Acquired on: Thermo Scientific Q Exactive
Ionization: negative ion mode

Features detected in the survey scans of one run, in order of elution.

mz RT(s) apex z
254.961 916 5.1e4 -
99.009 919 4.3e4 -
120.020 920 6.6e4 -
188.939 921 9.8e4 -
340.924 922 4.0e4 -
121.014 924 5.6e4 -
94.951 927 1.1e5 -
156.998 927 1.0e5 -
145.971 927 5.6e4 -
292.892 928 3.9e4 -
248.072 930 1.5e5 -
141.071 930 8.5e4 -
130.041 930 3.7e4 -
95.010 931 9.3e4 -
143.991 933 1.6e5 -
94.951 933 9.5e4 -
181.009 933 3.2e5 -
204.971 933 2.2e5 -
123.989 936 4.4e4 -
246.981 937 1.2e5 -
228.932 937 1.2e5 -
270.943 937 8.2e4 -
121.014 937 5.6e4 -
310.935 937 3.6e4 -
162.960 938 1.9e5 -
140.964 938 9.6e4 -
286.974 938 5.1e4 -
294.904 939 3.8e4 -
328.985 939 3.6e4 -
101.981 940 7.9e4 -
130.135 942 4.0e4 -
130.040 945 4.4e4 -
223.020 946 1.2e5 -
114.936 946 7.4e4 -
130.134 952 4.8e4 -
313.931 954 1.3e5 -
247.990 955 3.7e4 -
140.963 956 8.1e4 -
98.972 957 9.5e4 -
161.914 957 6.8e4 -
278.932 957 4.7e4 -
237.950 957 6.8e4 -
96.939 957 6.8e4 -
96.976 958 1.1e5 -
282.958 958 9.1e4 -
196.929 958 3.8e4 -
96.960 959 3.8e5 -
260.976 959 1.1e5 -
97.001 959 5.1e4 -
200.955 960 5.9e4 -
256.950 960 3.6e4 -
222.135 961 4.0e5 -
181.947 962 7.5e4 -
260.892 962 4.7e4 -
116.035 963 6.0e4 -
121.014 963 5.1e4 -
95.011 964 4.3e4 -
141.071 964 3.8e4 -
111.009 965 6.1e4 -
88.988 966 7.5e4 -
223.138 966 3.9e4 -
298.932 967 6.8e4 -
122.025 967 3.9e4 -
238.910 968 5.1e4 -
97.000 968 2.0e5 -
78.982 968 6.7e4 -
130.135 968 4.3e4 -
96.939 970 2.4e5 -
77.015 970 1.6e5 -
116.035 970 5.9e4 -
133.014 970 1.2e5 -
216.928 972 4.3e5 -
294.906 972 4.5e4 -
97.000 973 2.5e5 -
198.918 974 1.1e5 -
78.981 974 8.4e4 -
95.010 974 8.3e4 -
434.864 974 4.8e4 -
336.888 975 1.1e5 -
156.999 975 1.1e5 -
254.959 975 4.7e4 -
106.041 976 3.0e5 -
96.939 976 2.6e5 -
78.936 976 8.8e4 -
130.040 976 4.8e4 -
159.965 976 1.5e5 -
96.985 976 4.5e4 -
94.951 978 8.8e4 -
196.904 979 4.3e4 -
454.839 979 4.7e4 -
122.025 979 4.1e4 -
314.906 980 1.6e5 -
156.998 980 1.0e5 -
412.882 980 6.1e4 -
197.895 981 1.2e5 -
95.010 981 8.9e4 -
78.981 981 8.6e4 -
141.071 981 6.1e4 -
76.012 982 3.7e4 -
292.924 983 1.1e5 -
356.862 983 8.5e4 -
396.854 983 5.1e4 -
96.939 984 2.5e5 -
236.903 984 2.0e5 -
116.035 984 5.7e4 -
158.925 984 5.7e4 -
278.950 984 4.2e4 -
130.135 984 4.5e4 -
156.936 984 4.4e4 -
296.870 984 4.3e4 -
176.936 985 3.5e5 -
334.880 985 9.3e4 -
194.937 985 6.3e4 -
94.951 986 9.2e4 -
140.964 986 5.7e4 -
154.940 986 4.0e4 -
78.937 987 8.0e4 -
80.963 987 4.7e4 -
178.884 988 1.4e5 -
174.937 988 7.2e4 -
272.924 988 3.9e4 -
332.891 988 3.7e4 -
352.850 989 1.0e5 1
276.895 989 9.5e4 -
198.983 989 7.1e4 -
194.901 989 6.7e4 -
374.847 989 4.2e4 -
280.910 989 3.8e4 -
95.010 989 1.0e5 -
78.981 989 8.5e4 -
198.893 990 3.7e4 -
78.937 991 7.5e4 -
275.872 991 5.6e4 -
358.887 991 5.1e4 -
274.872 992 3.7e5 -
314.880 992 2.4e5 -
314.931 992 5.0e4 -
356.898 992 4.2e4 -
176.944 992 4.2e4 -
97.000 992 2.4e5 -
78.981 992 7.8e4 -
196.902 992 6.9e4 -
130.135 992 4.1e4 -
234.914 993 3.8e5 -
100.004 993 5.0e4 -
94.951 993 1.0e5 -
140.964 993 5.5e4 -
154.941 993 4.0e4 -
95.010 995 1.1e5 -
141.070 995 5.9e4 -
98.956 995 5.1e4 -
155.063 995 4.5e4 -
253.924 995 3.9e4 -
312.891 996 1.4e5 -
278.921 996 3.7e4 -
200.943 996 5.5e4 -
196.904 998 4.9e4 -
97.000 998 1.9e5 -
330.902 998 1.3e5 1
350.861 998 1.0e5 -
252.924 999 3.9e5 -
175.946 999 6.5e4 -
91.030 999 3.8e4 -
96.939 1000 2.3e5 -
86.000 1000 2.2e5 -
94.951 1000 1.1e5 -
78.936 1000 7.7e4 -
196.910 1001 4.2e4 -
348.912 1001 8.1e4 -
270.925 1001 5.4e4 -
235.913 1001 4.8e4 -
273.883 1002 1.6e5 -
192.911 1002 1.4e5 -
270.889 1002 3.9e4 -
95.011 1003 9.7e4 -
95.976 1003 8.8e4 -
78.982 1003 6.4e4 -
94.951 1003 1.1e5 -
274.880 1003 5.2e4 -
97.000 1005 2.2e5 -
141.070 1005 6.2e4 -
130.135 1006 3.9e4 -
232.925 1007 3.9e4 -
173.104 1007 3.6e4 -
313.931 1007 7.6e4 -
116.035 1007 5.1e4 -
95.980 1008 3.8e5 -
156.998 1008 1.4e5 -
157.053 1008 9.2e4 -
278.001 1008 8.2e4 -
78.981 1008 7.4e4 -
96.977 1009 2.6e5 -
146.966 1009 3.2e5 -
167.983 1009 5.9e4 -
78.937 1009 5.9e4 -
140.964 1009 5.7e4 -
154.941 1009 4.3e4 -
99.009 1010 5.2e4 -
96.939 1010 1.7e5 -
125.036 1010 4.1e4 -
174.955 1010 3.9e4 -
168.981 1010 3.7e4 -
91.030 1011 4.3e4 -
192.957 1012 2.6e5 -
157.053 1012 2.5e5 -
97.000 1012 2.1e5 -
95.010 1012 1.2e5 -
96.985 1012 6.5e4 -
155.063 1012 5.0e4 -
130.135 1012 4.1e4 -
155.065 1012 3.8e4 -
180.041 1012 3.7e4 -
96.960 1013 2.1e5 -
95.011 1013 1.1e5 -
161.944 1013 6.7e4 -
78.982 1013 5.8e4 -
365.051 1013 4.3e4 -
130.135 1013 3.7e4 -
162.940 1014 2.7e5 -
121.014 1014 6.3e4 -
130.061 1015 2.0e5 -
96.939 1015 2.0e5 -
330.880 1015 1.3e5 -
94.951 1015 1.2e5 -
136.991 1015 1.1e5 -
95.986 1015 7.0e4 -
154.940 1015 5.4e4 -
130.040 1015 4.1e4 -
87.020 1015 3.8e4 -
145.098 1015 6.6e4 -
116.035 1015 5.8e4 -
336.818 1015 3.9e4 -
238.859 1016 1.1e5 -
270.935 1016 6.1e4 -
134.925 1016 5.6e4 -
117.955 1016 4.4e4 -
292.828 1016 4.3e4 -
160.949 1016 3.7e5 -
116.960 1016 2.6e5 -
150.947 1016 4.9e4 -
140.963 1017 3.0e5 -
97.000 1017 1.8e5 -
232.902 1017 1.6e5 -
196.926 1017 1.3e5 -
95.010 1017 1.2e5 -
296.882 1017 1.0e5 -
116.978 1017 9.3e4 -
334.838 1017 9.0e4 -
271.999 1017 7.1e4 -
296.901 1017 6.7e4 -
256.947 1018 1.7e5 -
290.935 1018 9.6e4 -
157.005 1018 8.1e4 -
216.994 1018 7.0e4 -
139.976 1018 6.7e4 -
298.862 1018 3.9e4 -
93.046 1018 3.7e4 -
142.975 1018 3.5e5 -
294.903 1018 2.8e5 -
252.892 1018 2.2e5 -
270.003 1018 1.9e5 -
159.992 1018 1.5e5 -
292.924 1018 1.5e5 -
230.913 1018 1.2e5 -
196.945 1018 1.1e5 -
156.001 1019 2.3e5 -
222.885 1019 1.2e5 -
282.888 1019 5.2e4 -
256.864 1019 4.3e4 -
320.862 1019 4.2e4 -
212.957 1019 2.3e5 -
160.968 1019 9.1e4 -
122.025 1019 4.9e4 -
158.925 1019 4.8e4 -
320.844 1019 4.5e4 -
124.040 1019 4.3e4 -
336.894 1019 3.6e4 -
314.906 1020 2.6e5 -
318.864 1020 2.5e5 -
194.908 1020 1.7e5 -
412.883 1020 6.3e4 -
143.970 1020 5.8e4 -
132.946 1020 4.2e4 -
194.956 1020 4.0e4 -
116.043 1020 4.0e4 -
276.950 1020 3.2e5 -
214.940 1020 2.4e5 -
216.928 1020 2.0e5 -
280.908 1020 1.6e5 -
276.854 1020 1.3e5 -
304.870 1020 8.1e4 -
342.825 1020 7.3e4 -
118.952 1020 6.8e4 -
336.888 1020 6.0e4 -
272.895 1020 5.8e4 -
378.885 1020 5.1e4 -
402.847 1020 4.3e4 -
182.931 1020 4.3e4 -
138.942 1020 3.8e4 -
374.927 1020 3.7e4 -
260.880 1021 3.1e5 -
134.973 1021 2.4e5 -
112.986 1021 2.3e5 -
326.852 1021 1.8e5 -
180.952 1021 1.5e5 -
82.030 1021 9.0e4 -
198.963 1021 7.4e4 -
240.890 1021 7.3e4 -
358.857 1021 6.9e4 -
266.914 1021 5.1e4 -
424.829 1021 4.5e4 -
159.053 1021 4.4e4 -
119.035 1022 3.0e5 -
109.041 1022 1.3e5 -
400.868 1022 1.3e5 -
396.909 1022 1.1e5 -
256.921 1022 1.1e5 -
362.931 1022 1.0e5 -
366.844 1022 8.1e4 -
320.920 1022 7.0e4 -
388.852 1022 6.0e4 -
92.025 1022 5.2e4 -
432.816 1022 5.0e4 -
139.994 1022 4.9e4 -
157.986 1022 3.9e4 -
239.112 1022 3.7e4 -
342.883 1022 1.8e5 -
264.934 1022 1.6e5 -
274.961 1022 1.3e5 -
362.912 1022 1.1e5 -
288.896 1022 9.2e4 -
304.889 1022 6.8e4 -
136.962 1022 5.6e4 -
364.890 1022 4.8e4 -
310.878 1023 2.7e5 -
240.973 1023 2.3e5 -
198.966 1023 1.3e5 -
182.989 1023 9.1e4 -
386.873 1023 8.3e4 -
416.842 1023 6.4e4 -
159.009 1023 6.3e4 -
256.996 1023 4.1e4 -
127.996 1023 3.3e5 -
384.894 1023 3.0e5 -
156.929 1023 2.8e5 -
408.855 1023 1.1e5 -
178.963 1023 8.1e4 -
296.958 1023 5.9e4 -
261.979 1023 5.6e4 -
248.939 1023 4.2e4 -
386.892 1023 4.1e4 -
179.049 1023 3.7e4 -
400.925 1024 3.7e5 -
222.943 1024 2.1e5 -
350.870 1024 1.4e5 -
358.953 1024 1.2e5 -
177.983 1024 1.1e5 -
416.899 1024 1.0e5 -
506.889 1024 9.4e4 -
322.893 1024 9.0e4 -
478.911 1024 8.8e4 -
468.876 1024 8.5e4 -
338.969 1024 6.9e4 -
444.914 1024 6.8e4 -
260.937 1024 6.8e4 -
418.891 1024 5.9e4 -
348.917 1024 4.8e4 -
145.087 1024 4.6e4 -
188.939 1024 4.3e5 -
140.998 1024 3.7e5 -
408.912 1024 3.0e5 -
418.974 1024 2.6e5 -
466.896 1024 2.4e5 -
482.928 1024 2.3e5 -
392.881 1024 2.0e5 -
474.883 1024 1.7e5 -
320.914 1024 1.6e5 -
158.939 1024 1.6e5 -
296.943 1024 1.2e5 -
370.899 1024 1.2e5 -
424.886 1024 1.2e5 -
80.012 1024 9.0e4 -
427.957 1024 8.3e4 -
608.920 1024 8.2e4 -
221.948 1024 8.0e4 -
432.873 1024 7.8e4 -
572.861 1024 6.7e4 -
268.924 1025 2.4e5 -
334.896 1025 1.9e5 -
346.938 1025 1.9e5 -
194.906 1025 1.9e5 -
540.969 1025 1.3e5 -
444.933 1025 9.8e4 -
498.902 1025 9.5e4 -
206.950 1025 9.4e4 -
482.871 1025 8.6e4 -
370.918 1025 7.2e4 -
584.959 1025 6.7e4 -
498.845 1025 5.7e4 -
361.985 1025 5.3e4 -
